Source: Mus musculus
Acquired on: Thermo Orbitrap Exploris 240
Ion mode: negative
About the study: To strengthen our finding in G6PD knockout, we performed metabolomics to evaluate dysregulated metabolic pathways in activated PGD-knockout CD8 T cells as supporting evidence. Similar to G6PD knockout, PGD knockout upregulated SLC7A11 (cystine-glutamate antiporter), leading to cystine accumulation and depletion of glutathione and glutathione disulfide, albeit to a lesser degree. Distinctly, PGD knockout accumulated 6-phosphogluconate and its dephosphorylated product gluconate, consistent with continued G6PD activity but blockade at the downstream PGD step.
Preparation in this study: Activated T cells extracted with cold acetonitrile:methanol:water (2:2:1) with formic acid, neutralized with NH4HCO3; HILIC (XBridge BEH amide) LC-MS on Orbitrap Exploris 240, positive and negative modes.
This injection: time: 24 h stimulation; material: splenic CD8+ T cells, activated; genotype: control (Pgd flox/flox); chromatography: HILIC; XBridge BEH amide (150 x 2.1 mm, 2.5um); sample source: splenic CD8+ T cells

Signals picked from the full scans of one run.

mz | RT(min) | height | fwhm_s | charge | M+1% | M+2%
432.872 | 15.08 | 1.3e5 | 10 | - | - | -
320.844 | 15.08 | 1.1e5 | 10 | - | - | -
418.819 | 15.08 | 7.6e4 | 9 | - | - | -
358.798 | 15.08 | 5.3e4 | 8 | - | - | -
374.829 | 15.08 | 5.0e4 | 9 | - | - | -
476.862 | 15.08 | 4.4e4 | 11 | - | - | -
418.838 | 15.08 | 4.3e4 | 9 | - | - | -
220.887 | 15.10 | 7.5e5 | 9 | 1 | 2 | 13
334.896 | 15.10 | 4.2e5 | 9 | 1 | 5 | 18
318.864 | 15.10 | 4.1e5 | 9 | 1 | 4 | 20
276.854 | 15.10 | 1.1e5 | 9 | - | - | -
378.884 | 15.10 | 9.6e4 | 10 | - | - | -
476.880 | 15.10 | 4.5e4 | 8 | - | - | -
376.905 | 15.12 | 6.4e5 | 10 | 1 | 7 | 18
392.936 | 15.12 | 3.3e5 | 21 | 1 | 8 | 18
314.906 | 15.12 | 2.0e5 | 11 | - | - | -
312.917 | 15.12 | 7.2e4 | 12 | - | - | -
358.855 | 15.12 | 7.2e4 | 9 | - | - | -
342.824 | 15.12 | 6.6e4 | 8 | - | - | -
514.876 | 15.12 | 6.6e4 | 12 | - | - | -
412.882 | 15.12 | 5.7e4 | 10 | - | - | -
272.895 | 15.12 | 4.0e4 | 9 | - | - | -
294.961 | 15.14 | 7.0e5 | 11 | 1 | 7 | 13
416.897 | 15.14 | 2.1e5 | 8 | - | - | -
400.866 | 15.14 | 2.0e5 | 8 | - | - | -
125.900 | 15.14 | 1.9e5 | 5 | - | - | -
260.880 | 15.14 | 1.5e5 | 8 | - | - | -
214.940 | 15.14 | 1.1e5 | 12 | - | - | -
180.952 | 15.14 | 7.6e4 | 12 | - | - | -
304.870 | 15.14 | 7.5e4 | 8 | - | - | -
280.908 | 15.14 | 7.2e4 | 10 | - | - | -
402.846 | 15.14 | 7.0e4 | 9 | - | - | -
362.910 | 15.14 | 6.0e4 | 10 | - | - | -
498.844 | 15.14 | 5.9e4 | 12 | - | - | -
196.983 | 15.16 | 6.4e5 | 12 | 1 | 4 | -
318.922 | 15.16 | 6.1e5 | 10 | 1 | 6 | 14
336.971 | 15.16 | 5.4e5 | 11 | 1 | 8 | 13
204.971 | 15.16 | 5.3e5 | 3 | - | - | -
302.890 | 15.16 | 4.5e5 | 8 | - | - | -
458.908 | 15.16 | 2.7e5 | 10 | 1 | 10 | 22
276.950 | 15.16 | 1.3e5 | 11 | - | - | -
326.852 | 15.16 | 8.3e4 | 7 | - | - | -
75.009 | 15.16 | 6.7e4 | 51 | - | - | -
304.889 | 15.16 | 6.4e4 | 10 | - | - | -
216.928 | 15.16 | 5.2e4 | 13 | - | - | -
372.936 | 15.16 | 4.8e4 | 12 | - | - | -
418.896 | 15.16 | 4.1e4 | 7 | - | - | -
484.849 | 15.16 | 4.0e4 | 7 | - | - | -
476.938 | 15.16 | 3.9e4 | 5 | - | - | -
506.832 | 15.16 | 3.7e4 | 6 | - | - | -
376.962 | 15.18 | 7.1e5 | 10 | 1 | 9 | 14
204.913 | 15.18 | 4.9e5 | 9 | - | - | -
244.906 | 15.18 | 1.5e5 | 8 | - | - | -
342.881 | 15.18 | 1.3e5 | 8 | - | - | -
482.870 | 15.18 | 1.1e5 | 9 | - | - | -
396.907 | 15.18 | 9.9e4 | 8 | - | - | -
256.921 | 15.18 | 5.6e4 | 8 | - | - | -
274.961 | 15.18 | 5.2e4 | 11 | - | - | -
440.859 | 15.18 | 4.9e4 | 7 | - | - | -
424.828 | 15.18 | 4.6e4 | 7 | - | - | -
177.983 | 15.18 | 4.2e4 | 12 | - | - | -
386.890 | 15.18 | 4.0e4 | 6 | - | - | -
99.008 | 15.18 | 3.8e4 | 7 | - | - | -
522.863 | 15.18 | 3.8e4 | 5 | - | - | -
176.984 | 15.19 | 7.2e5 | 10 | - | - | -
442.934 | 15.19 | 6.1e5 | 9 | 1 | 10 | 13
400.924 | 15.19 | 3.8e5 | 9 | 1 | 7 | 11
298.932 | 15.19 | 2.9e5 | 14 | - | - | -
384.892 | 15.19 | 2.9e5 | 8 | - | - | -
466.896 | 15.19 | 2.1e5 | 9 | - | - | -
498.901 | 15.19 | 1.2e5 | 9 | - | - | -
76.970 | 15.19 | 1.1e5 | 49 | - | - | -
408.854 | 15.19 | 6.7e4 | 7 | - | - | -
116.929 | 15.19 | 6.4e4 | 9 | - | - | -
386.871 | 15.19 | 5.5e4 | 8 | - | - | -
288.896 | 15.19 | 5.3e4 | 8 | - | - | -
444.914 | 15.19 | 3.6e4 | 9 | - | - | -
248.940 | 15.19 | 3.6e4 | 8 | - | - | -
286.917 | 15.21 | 5.5e5 | 10 | 1 | 4 | 7
458.966 | 15.21 | 4.3e5 | 11 | - | - | -
147.947 | 15.21 | 4.1e5 | 66 | - | - | -
418.973 | 15.21 | 3.2e5 | 10 | 1 | 10 | 17
482.927 | 15.21 | 2.8e5 | 11 | - | - | -
188.939 | 15.21 | 2.5e5 | 12 | - | - | -
144.975 | 15.21 | 1.5e5 | 14 | - | - | -
310.878 | 15.21 | 8.6e4 | 9 | - | - | -
424.885 | 15.21 | 7.9e4 | 7 | - | - | -
296.943 | 15.21 | 7.3e4 | 9 | - | - | -
162.960 | 15.21 | 7.1e4 | 10 | - | - | -
468.876 | 15.21 | 5.8e4 | 6 | - | - | -
572.861 | 15.21 | 5.7e4 | 16 | - | - | -
356.962 | 15.21 | 5.1e4 | 11 | - | - | -
542.891 | 15.21 | 4.6e4 | 6 | - | - | -
198.981 | 15.21 | 4.6e4 | 10 | - | - | -
156.912 | 15.21 | 4.1e4 | 7 | - | - | -
478.912 | 15.21 | 4.0e4 | 6 | - | - | -
346.936 | 15.21 | 3.7e4 | 8 | - | - | -
526.918 | 15.21 | 3.6e4 | 7 | - | - | -
141.013 | 15.23 | 5.1e5 | 9 | - | - | -
100.986 | 15.23 | 1.9e5 | 15 | - | - | -
380.933 | 15.23 | 1.9e5 | 13 | - | - | -
103.957 | 15.23 | 1.8e5 | 76 | - | - | -
326.909 | 15.23 | 1.7e5 | 9 | - | - | -
548.899 | 15.23 | 1.5e5 | 10 | - | - | -
500.977 | 15.23 | 1.4e5 | 11 | - | - | -
320.914 | 15.23 | 5.7e4 | 9 | - | - | -
370.897 | 15.23 | 5.3e4 | 11 | - | - | -
198.966 | 15.23 | 5.0e4 | 9 | - | - | -
608.922 | 15.23 | 4.0e4 | 8 | - | - | -
378.944 | 15.23 | 3.8e4 | 5 | - | - | -
384.949 | 15.24 | 8.3e5 | 12 | - | - | -
368.918 | 15.24 | 4.6e5 | 10 | 1 | 6 | -
149.945 | 15.24 | 1.9e5 | 86 | - | - | -
564.931 | 15.24 | 1.7e5 | 9 | - | - | -
540.970 | 15.24 | 1.3e5 | 10 | - | - | -
462.937 | 15.24 | 9.4e4 | 12 | - | - | -
240.947 | 15.24 | 6.7e4 | 12 | - | - | -
588.892 | 15.24 | 6.0e4 | 6 | - | - | -
460.963 | 15.24 | 5.6e4 | 9 | - | - | -
386.948 | 15.24 | 4.9e4 | 10 | - | - | -
452.901 | 15.24 | 4.8e4 | 10 | - | - | -
402.915 | 15.24 | 4.6e4 | 9 | - | - | -
450.922 | 15.26 | 4.3e5 | 11 | 1 | 7 | -
524.938 | 15.26 | 4.2e5 | 14 | 1 | 13 | 12
172.958 | 15.26 | 3.7e5 | 10 | - | - | -
201.020 | 15.26 | 1.5e5 | 40 | - | - | -
646.935 | 15.26 | 1.2e5 | 11 | - | - | -
490.914 | 15.26 | 1.1e5 | 18 | - | - | -
556.887 | 15.26 | 1.1e5 | 18 | - | - | -
280.985 | 15.26 | 9.4e4 | 15 | - | - | -
154.947 | 15.26 | 7.7e4 | 9 | - | - | -
670.896 | 15.26 | 6.7e4 | 7 | - | - | -
361.983 | 15.26 | 5.4e4 | 9 | - | - | -
580.848 | 15.26 | 5.2e4 | 10 | - | - | -
459.969 | 15.26 | 4.8e4 | 8 | - | - | -
173.957 | 15.26 | 4.7e4 | 7 | - | - | -
427.955 | 15.26 | 3.8e4 | 9 | - | - | -
196.994 | 15.27 | 3.6e5 | 8 | - | - | -
630.903 | 15.27 | 1.6e5 | 10 | - | - | -
228.932 | 15.27 | 1.4e5 | 11 | - | - | -
105.955 | 15.27 | 1.1e5 | 12 | - | - | -
712.906 | 15.27 | 9.5e4 | 10 | - | - | -
444.990 | 15.27 | 8.0e4 | 18 | - | - | -
678.883 | 15.27 | 5.7e4 | 12 | - | - | -
534.904 | 15.27 | 4.2e4 | 7 | - | - | -
232.979 | 15.27 | 3.7e4 | 9 | - | - | -
678.826 | 15.27 | 3.7e4 | 8 | - | - | -
466.953 | 15.29 | 6.6e5 | 11 | 1 | 11 | -
142.996 | 15.29 | 6.3e5 | 45 | - | - | -
532.926 | 15.29 | 3.4e5 | 11 | 1 | 13 | -
606.942 | 15.29 | 2.8e5 | 18 | - | - | -
572.918 | 15.29 | 1.2e5 | 14 | - | - | -
564.874 | 15.29 | 1.0e5 | 19 | - | - | -
654.864 | 15.29 | 7.0e4 | 9 | - | - | -
385.953 | 15.29 | 6.4e4 | 10 | - | - | -
589.901 | 15.29 | 5.5e4 | 5 | - | - | -
353.947 | 15.29 | 4.9e4 | 9 | - | - | -
270.942 | 15.31 | 5.7e5 | 15 | - | - | -
548.957 | 15.31 | 4.7e5 | 14 | - | - | -
614.929 | 15.31 | 3.3e5 | 11 | - | - | -
654.922 | 15.31 | 1.8e5 | 14 | - | - | -
580.906 | 15.31 | 1.2e5 | 23 | 1 | 52 | -
536.919 | 15.31 | 7.5e4 | 8 | - | - | -
435.951 | 15.31 | 7.4e4 | 17 | - | - | -
744.855 | 15.31 | 6.7e4 | 11 | - | - | -
510.943 | 15.31 | 5.7e4 | 11 | - | - | -
138.988 | 15.31 | 5.4e4 | 7 | - | - | -
246.990 | 15.31 | 4.8e4 | 7 | - | - | -
622.945 | 15.31 | 4.7e4 | 6 | - | - | -
140.979 | 15.31 | 4.5e4 | 9 | - | - | -
484.919 | 15.31 | 4.1e4 | 8 | - | - | -
164.978 | 15.31 | 3.7e4 | 13 | - | - | -
696.933 | 15.32 | 3.2e5 | 17 | - | - | -
362.986 | 15.32 | 1.4e5 | 12 | - | - | -
638.891 | 15.32 | 1.4e5 | 10 | - | - | -
646.878 | 15.32 | 1.2e5 | 22 | - | - | -
593.924 | 15.32 | 7.3e4 | 5 | - | - | -
794.909 | 15.32 | 7.2e4 | 13 | - | - | -
141.004 | 15.32 | 7.1e4 | 7 | - | - | -
329.980 | 15.32 | 6.9e4 | 8 | - | - | -
436.927 | 15.32 | 6.5e4 | 11 | - | - | -
728.938 | 15.32 | 6.2e4 | 9 | - | - | -
662.852 | 15.32 | 5.9e4 | 11 | - | - | -
499.911 | 15.32 | 5.8e4 | 7 | - | - | -
369.971 | 15.32 | 5.7e4 | 8 | - | - | -
623.919 | 15.32 | 4.7e4 | 10 | - | - | -
128.005 | 15.32 | 4.2e4 | 8 | - | - | -
590.968 | 15.34 | 7.9e5 | 17 | 1 | 16 | 8
352.944 | 15.34 | 7.7e5 | 17 | - | - | -
540.913 | 15.34 | 2.1e5 | 22 | - | - | -
474.940 | 15.34 | 2.1e5 | 22 | - | - | -
802.897 | 15.34 | 1.4e5 | 12 | - | - | -
736.925 | 15.34 | 1.4e5 | 16 | - | - | -
443.995 | 15.34 | 1.3e5 | 16 | - | - | -
606.999 | 15.34 | 1.2e5 | 17 | - | - | -
577.921 | 15.34 | 9.9e4 | 13 | - | - | -
634.924 | 15.34 | 5.6e4 | 6 | - | - | -
263.022 | 15.34 | 5.5e4 | 7 | - | - | -
534.987 | 15.34 | 5.0e4 | 6 | - | - | -
246.973 | 15.34 | 5.0e4 | 9 | - | - | -
113.022 | 15.34 | 4.8e4 | 14 | - | - | -
568.986 | 15.34 | 4.6e4 | 9 | - | - | -
524.995 | 15.35 | 4.7e5 | 19 | - | - | -
672.971 | 15.35 | 4.6e5 | 19 | 1 | 16 | -
565.941 | 15.35 | 1.5e5 | 14 | 2 | 45 | -
720.894 | 15.35 | 1.4e5 | 13 | - | - | -
287.977 | 15.35 | 1.2e5 | 18 | - | - | -
166.984 | 15.35 | 1.0e5 | 17 | - | - | -
503.933 | 15.35 | 9.8e4 | 10 | - | - | -
483.936 | 15.35 | 8.5e4 | 9 | - | - | -
487.930 | 15.35 | 7.7e4 | 14 | - | - | -
581.943 | 15.35 | 6.9e4 | 8 | - | - | -
495.917 | 15.35 | 6.6e4 | 9 | - | - | -
280.969 | 15.35 | 5.5e4 | 15 | - | - | -
756.954 | 15.35 | 5.0e4 | 7 | - | - | -
667.912 | 15.35 | 4.6e4 | 5 | - | - | -
84.991 | 15.35 | 4.5e4 | 15 | - | - | -
630.960 | 15.37 | 3.1e5 | 17 | - | - | -
778.936 | 15.37 | 1.9e5 | 17 | - | - | -
900.931 | 15.37 | 1.2e5 | 16 | - | - | -
510.962 | 15.37 | 8.0e4 | 11 | - | - | -
842.889 | 15.37 | 7.9e4 | 8 | - | - | -
446.928 | 15.37 | 7.4e4 | 10 | - | - | -
607.443 | 15.37 | 6.2e4 | 9 | - | - | -
638.920 | 15.37 | 4.2e4 | 7 | - | - | -
688.946 | 15.38 | 2.4e5 | 16 | - | - | -
491.952 | 15.38 | 1.7e5 | 11 | - | - | -
818.928 | 15.38 | 1.4e5 | 15 | - | - | -
674.951 | 15.38 | 1.1e5 | 14 | - | - | -
267.091 | 15.38 | 8.7e4 | 28 | - | - | -
221.031 | 15.40 | 1.6e5 | 19 | - | - | -
696.960 | 15.40 | 1.1e5 | 29 | - | - | -
708.942 | 15.40 | 1.0e5 | 10 | - | - | -
544.934 | 15.40 | 8.4e4 | 9 | - | - | -
157.123 | 15.40 | 6.0e4 | 21 | - | - | -
283.961 | 15.40 | 5.5e4 | 4 | - | - | -
635.964 | 15.41 | 3.1e5 | 19 | 2 | 39 | -
794.966 | 15.41 | 1.5e5 | 17 | - | - | -
585.936 | 15.41 | 1.3e5 | 12 | - | - | -
626.939 | 15.41 | 1.3e5 | 15 | - | - | -
512.958 | 15.41 | 1.2e5 | 21 | - | - | -
454.944 | 15.41 | 9.8e4 | 11 | - | - | -
548.929 | 15.41 | 8.7e4 | 12 | - | - | -
700.926 | 15.41 | 8.1e4 | 19 | - | - | -
140.993 | 15.41 | 7.0e4 | 8 | - | - | -
760.886 | 15.41 | 6.7e4 | 15 | - | - | -
487.000 | 15.41 | 6.4e4 | 11 | - | - | -
705.924 | 15.41 | 6.4e4 | 5 | - | - | -
120.017 | 15.41 | 5.8e4 | 8 | - | - | -
712.964 | 15.43 | 2.3e5 | 18 | - | - | -
553.960 | 15.43 | 2.0e5 | 13 | 2 | 43 | -
614.959 | 15.43 | 1.9e5 | 21 | - | - | -
532.955 | 15.43 | 1.4e5 | 16 | - | - | -
728.881 | 15.43 | 1.3e5 | 19 | - | - | -
876.970 | 15.43 | 9.2e4 | 12 | - | - | -
604.958 | 15.43 | 8.8e4 | 6 | - | - | -
595.462 | 15.43 | 7.8e4 | 16 | - | - | -
452.984 | 15.43 | 7.0e4 | 20 | - | - | -
966.903 | 15.43 | 6.8e4 | 9 | - | - | -
171.027 | 15.44 | 2.4e5 | 34 | - | - | -
676.965 | 15.44 | 2.1e5 | 22 | - | - | -
141.003 | 15.44 | 1.4e5 | 9 | - | - | -
301.052 | 15.44 | 1.4e5 | 19 | - | - | -
396.971 | 15.44 | 1.4e5 | 33 | - | - | -
884.900 | 15.44 | 1.2e5 | 15 | - | - | -
232.966 | 15.44 | 9.3e4 | 17 | - | - | -
663.918 | 15.44 | 8.9e4 | 15 | - | - | -
525.999 | 15.44 | 6.0e4 | 15 | - | - | -
636.994 | 15.44 | 5.9e4 | 9 | - | - | -
227.693 | 15.46 | 7.5e5 | 5 | - | - | -
141.009 | 15.46 | 2.9e5 | 7 | - | - | -
573.956 | 15.46 | 2.3e5 | 15 | - | - | -
647.945 | 15.46 | 1.9e5 | 12 | - | - | -
860.939 | 15.46 | 1.6e5 | 15 | - | - | -
717.967 | 15.46 | 1.5e5 | 26 | - | - | -
664.985 | 15.46 | 1.4e5 | 23 | 2 | 49 | -
729.947 | 15.46 | 1.4e5 | 12 | - | - | -
589.931 | 15.46 | 1.1e5 | 12 | - | - | -
525.970 | 15.46 | 1.0e5 | 9 | - | - | -
618.923 | 15.46 | 9.7e4 | 12 | - | - | -
689.446 | 15.46 | 8.7e4 | 10 | - | - | -
241.031 | 15.46 | 8.5e4 | 17 | - | - | -
659.925 | 15.46 | 8.4e4 | 12 | - | - | -
790.944 | 15.46 | 7.7e4 | 5 | - | - | -
563.956 | 15.46 | 7.6e4 | 15 | - | - | -
823.931 | 15.46 | 5.8e4 | 7 | - | - | -
305.014 | 15.47 | 3.1e5 | 7 | - | - | -
594.962 | 15.47 | 3.0e5 | 15 | - | - | -
754.974 | 15.47 | 2.4e5 | 24 | - | - | -
826.915 | 15.47 | 1.9e5 | 30 | - | - | -
655.960 | 15.47 | 1.7e5 | 21 | - | - | -
615.459 | 15.47 | 1.3e5 | 7 | - | - | -
486.006 | 15.47 | 1.3e5 | 21 | - | - | -
330.989 | 15.47 | 1.2e5 | 38 | - | - | -
248.997 | 15.47 | 1.0e5 | 38 | - | - | -
578.451 | 15.47 | 1.0e5 | 10 | - | - | -
741.928 | 15.47 | 9.1e4 | 13 | - | - | -
749.944 | 15.47 | 8.1e4 | 8 | - | - | -
810.884 | 15.47 | 7.2e4 | 17 | - | - | -
567.006 | 15.49 | 5.4e5 | 27 | - | - | -
649.010 | 15.49 | 3.3e5 | 29 | - | - | -
836.977 | 15.49 | 2.2e5 | 16 | - | - | -
770.949 | 15.49 | 1.5e5 | 10 | - | - | -
413.002 | 15.49 | 1.4e5 | 26 | - | - | -
517.955 | 15.49 | 1.3e5 | 36 | - | - | -
116.973 | 15.49 | 1.2e5 | 37 | - | - | -
942.942 | 15.49 | 1.1e5 | 19 | - | - | -
180.041 | 15.49 | 7.6e4 | 15 | - | - | -
180.038 | 15.49 | 7.4e4 | 7 | - | - | -
265.075 | 15.50 | 5.5e5 | 32 | - | - | -
369.979 | 15.50 | 2.1e5 | 37 | - | - | -
660.455 | 15.50 | 1.5e5 | 24 | - | - | -
602.977 | 15.50 | 1.5e5 | 22 | - | - | -
677.466 | 15.50 | 1.5e5 | 13 | - | - | -
76.256 | 15.50 | 1.3e5 | 10 | - | - | -
643.979 | 15.50 | 1.2e5 | 15 | - | - | -
305.011 | 15.52 | 3.6e5 | 13 | - | - | -
305.006 | 15.52 | 1.8e5 | 24 | - | - | -
560.978 | 15.52 | 1.2e5 | 21 | - | - | -
811.951 | 15.52 | 1.1e5 | 5 | - | - | -
758.969 | 15.52 | 1.1e5 | 26 | - | - | -
141.058 | 15.52 | 9.8e4 | 31 | - | - | -
141.046 | 15.52 | 7.4e4 | 22 | - | - | -
182.013 | 15.53 | 3.2e5 | 41 | - | - | -
141.005 | 15.53 | 2.6e5 | 11 | - | - | -
558.454 | 15.53 | 2.0e5 | 28 | - | - | -
100.010 | 15.53 | 1.9e5 | 43 | - | - | -
122.022 | 15.53 | 1.6e5 | 44 | - | - | -
345.028 | 15.53 | 1.2e5 | 5 | - | - | -
471.985 | 15.53 | 1.2e5 | 27 | - | - | -
305.042 | 15.53 | 1.1e5 | 11 | - | - | -
716.926 | 15.53 | 9.6e4 | 16 | - | - | -
864.933 | 15.53 | 9.0e4 | 8 | - | - | -
422.992 | 15.53 | 7.8e4 | 5 | - | - | -
590.942 | 15.53 | 6.4e4 | 5 | - | - | -
263.022 | 15.53 | 6.1e4 | 5 | - | - | -
802.954 | 15.55 | 7.8e5 | 25 | - | - | -
705.986 | 15.55 | 1.3e5 | 23 | - | - | -
517.452 | 15.55 | 1.3e5 | 32 | - | - | -
454.945 | 15.55 | 1.2e5 | 7 | - | - | -
718.468 | 15.55 | 1.1e5 | 24 | - | - | -
918.981 | 15.55 | 9.5e4 | 28 | - | - | -
650.014 | 15.55 | 5.8e4 | 5 | - | - | -
774.965 | 15.55 | 5.5e4 | 14 | - | - | -
223.014 | 15.56 | 3.4e5 | 13 | - | - | -
223.026 | 15.56 | 2.9e5 | 28 | - | - | -
835.940 | 15.56 | 1.4e5 | 17 | - | - | -
644.973 | 15.56 | 1.4e5 | 21 | - | - | -
141.060 | 15.56 | 1.3e5 | 16 | - | - | -
582.981 | 15.56 | 1.2e5 | 33 | - | - | -
742.960 | 15.56 | 1.0e5 | 13 | - | - | -
787.990 | 15.56 | 8.8e4 | 9 | - | - | -
314.969 | 15.56 | 8.6e4 | 26 | - | - | -
140.994 | 15.56 | 7.9e4 | 26 | - | - | -
183.014 | 15.56 | 7.5e4 | 41 | - | - | -
373.009 | 15.58 | 5.2e5 | 25 | - | - | -
763.966 | 15.58 | 3.3e5 | 24 | - | - | -
203.082 | 15.58 | 1.9e5 | 15 | - | - | -
76.256 | 15.58 | 1.6e5 | 7 | - | - | -
746.988 | 15.58 | 1.3e5 | 16 | - | - | -
568.010 | 15.58 | 1.2e5 | 20 | - | - | -
96.757 | 15.58 | 1.1e5 | 13 | - | - | -
633.979 | 15.58 | 1.0e5 | 15 | - | - | -
677.496 | 15.58 | 9.8e4 | 9 | - | - | -
813.016 | 15.58 | 9.5e4 | 16 | - | - | -
611.436 | 15.58 | 9.0e4 | 15 | - | - | -
731.013 | 15.59 | 2.1e5 | 20 | - | - | -
525.468 | 15.59 | 2.1e5 | 22 | 2 | 38 | -
387.002 | 15.59 | 1.5e5 | 17 | - | - | -
505.973 | 15.59 | 1.4e5 | 25 | - | - | -
561.976 | 15.59 | 1.3e5 | 12 | - | - | -
645.959 | 15.59 | 1.3e5 | 24 | - | - | -
533.949 | 15.59 | 1.1e5 | 28 | - | - | -
682.964 | 15.59 | 9.3e4 | 14 | - | - | -
607.472 | 15.61 | 3.5e5 | 25 | - | - | -
455.013 | 15.61 | 3.0e5 | 21 | - | - | -
903.508 | 15.61 | 1.6e5 | 12 | - | - | -
472.036 | 15.61 | 1.5e5 | 20 | - | - | -
956.490 | 15.61 | 1.2e5 | 17 | - | - | -
660.956 | 15.61 | 9.1e4 | 8 | - | - | -
737.963 | 15.61 | 6.5e4 | 5 | - | - | -
225.024 | 15.63 | 5.3e5 | 27 | - | - | -
387.008 | 15.63 | 4.5e5 | 15 | - | - | -
575.495 | 15.63 | 3.5e5 | 19 | - | - | -
770.977 | 15.63 | 2.5e5 | 19 | - | - | -
469.011 | 15.63 | 1.9e5 | 6 | - | - | -
566.971 | 15.63 | 1.5e5 | 22 | - | - | -
82.004 | 15.63 | 1.4e5 | 21 | - | - | -
619.020 | 15.63 | 1.2e5 | 13 | - | - | -
864.961 | 15.63 | 9.8e4 | 8 | - | - | -
852.952 | 15.63 | 9.1e4 | 11 | - | - | -
803.963 | 15.64 | 6.7e5 | 18 | - | - | -
720.951 | 15.64 | 6.6e5 | 28 | - | - | -
553.037 | 15.64 | 4.4e5 | 20 | - | - | -
733.941 | 15.64 | 3.4e5 | 20 | 2 | 54 | -
347.018 | 15.64 | 3.3e5 | 33 | - | - | -
306.019 | 15.64 | 2.7e5 | 26 | - | - | -
730.478 | 15.64 | 1.9e5 | 21 | - | - | -
96.757 | 15.64 | 1.5e5 | 5 | - | - | -
898.448 | 15.64 | 1.4e5 | 5 | - | - | -
